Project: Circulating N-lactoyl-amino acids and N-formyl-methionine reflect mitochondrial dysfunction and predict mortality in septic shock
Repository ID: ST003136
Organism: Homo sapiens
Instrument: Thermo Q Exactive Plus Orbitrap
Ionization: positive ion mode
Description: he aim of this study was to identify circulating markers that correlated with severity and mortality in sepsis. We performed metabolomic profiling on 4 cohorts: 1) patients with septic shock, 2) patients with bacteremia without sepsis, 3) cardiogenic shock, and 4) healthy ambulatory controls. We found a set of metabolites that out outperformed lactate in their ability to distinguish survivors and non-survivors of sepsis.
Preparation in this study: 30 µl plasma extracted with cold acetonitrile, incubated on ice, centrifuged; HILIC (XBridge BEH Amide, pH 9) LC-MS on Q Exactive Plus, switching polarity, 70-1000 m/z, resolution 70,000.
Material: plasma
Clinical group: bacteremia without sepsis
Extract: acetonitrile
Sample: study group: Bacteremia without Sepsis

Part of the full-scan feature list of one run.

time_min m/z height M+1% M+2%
3.74 101.071 9.1e4 - -
3.74 157.061 9.0e4 - -
3.74 160.097 8.7e4 - -
3.74 224.091 8.5e4 - -
3.74 649.322 8.2e4 32 -
3.74 235.117 7.7e4 - -
3.74 172.097 7.3e4 - -
3.74 557.325 7.1e4 - -
3.74 527.241 7.0e4 - -
3.74 337.175 6.9e4 - -
3.74 246.124 6.2e4 - -
3.74 146.980 6.2e4 - -
3.74 76.039 6.1e4 - -
3.74 173.081 6.1e4 - -
3.74 128.045 6.0e4 - -
3.74 100.039 5.4e4 - -
3.74 125.096 5.3e4 - -
3.74 146.081 5.2e4 - -
3.74 155.070 4.7e4 - -
3.74 167.107 4.7e4 - -
3.74 262.031 4.3e4 - -
3.74 93.021 4.3e4 - -
3.74 303.134 4.2e4 - -
3.74 81.070 4.1e4 - -
3.74 217.064 4.1e4 - -
3.74 171.101 4.0e4 - -
3.74 127.075 3.6e4 - -
3.74 111.044 3.5e4 - -
3.74 185.117 3.5e4 - -
3.76 169.061 2.8e5 - -
3.76 189.069 2.5e5 - -
3.76 576.109 1.9e5 26 -
3.76 182.048 1.9e5 - -
3.76 301.118 1.6e5 19 -
3.76 204.123 1.6e5 - -
3.76 255.097 1.5e5 - -
3.76 102.055 1.5e5 - -
3.76 170.970 1.2e5 - -
3.76 113.060 1.2e5 - -
3.76 102.066 1.1e5 - -
3.76 129.035 9.9e4 - -
3.76 361.165 9.2e4 - -
3.76 107.085 6.3e4 - -
3.76 268.102 5.9e4 - -
3.76 131.058 5.4e4 - -
3.76 238.107 5.2e4 - -
3.76 135.080 5.2e4 - -
3.76 186.076 4.2e4 - -
3.76 126.055 4.1e4 - -
3.78 124.087 6.2e5 - -
3.78 466.316 5.6e5 27 -
3.78 121.028 4.4e5 - -
3.78 271.092 3.3e5 - -
3.78 175.071 2.7e5 13 -
3.78 430.295 2.7e5 28 -
3.78 448.305 2.3e5 29 -
3.78 196.060 1.4e5 - -
3.78 483.342 1.3e5 - -
3.78 454.316 8.8e4 - -
3.78 533.326 7.8e4 - -
3.78 268.118 6.7e4 - -
3.78 268.075 6.2e4 - -
3.78 616.405 4.9e4 - -
3.78 95.085 4.3e4 - -
3.80 254.220 3.1e5 - -
3.80 85.028 2.1e5 - -
3.80 555.309 1.9e5 28 -
3.80 286.139 1.8e5 - -
3.80 98.071 1.8e5 - -
3.80 252.125 1.1e5 - -
3.80 256.224 1.1e5 - -
3.80 497.050 1.1e5 29 -
3.80 187.096 8.5e4 - -
3.80 269.059 5.7e4 - -
3.80 393.222 4.6e4 - -
3.80 387.325 4.1e4 - -
3.80 364.196 3.8e4 - -
3.82 607.340 3.6e5 39 -
3.82 432.128 1.2e5 - -
3.82 244.065 1.2e5 - -
3.82 204.087 9.8e4 - -
3.82 150.112 9.3e4 - -
3.82 120.044 7.3e4 - -
3.82 488.298 4.2e4 - -
3.82 277.208 3.7e4 - -
3.82 293.098 3.3e4 - -
3.84 100.021 7.8e5 - -
3.84 100.112 3.0e5 - -
3.84 531.309 2.9e5 36 -
3.84 266.139 2.5e5 14 -
3.84 299.139 2.2e5 20 -
3.84 337.142 1.8e5 - -
3.84 591.345 1.6e5 - -
3.84 302.196 8.3e4 - -
3.84 273.144 7.8e4 - -
3.84 147.026 7.0e4 - -
3.84 229.118 6.7e4 - -
3.84 105.000 6.6e4 - -
3.84 251.075 6.4e4 - -
3.84 231.134 6.1e4 - -
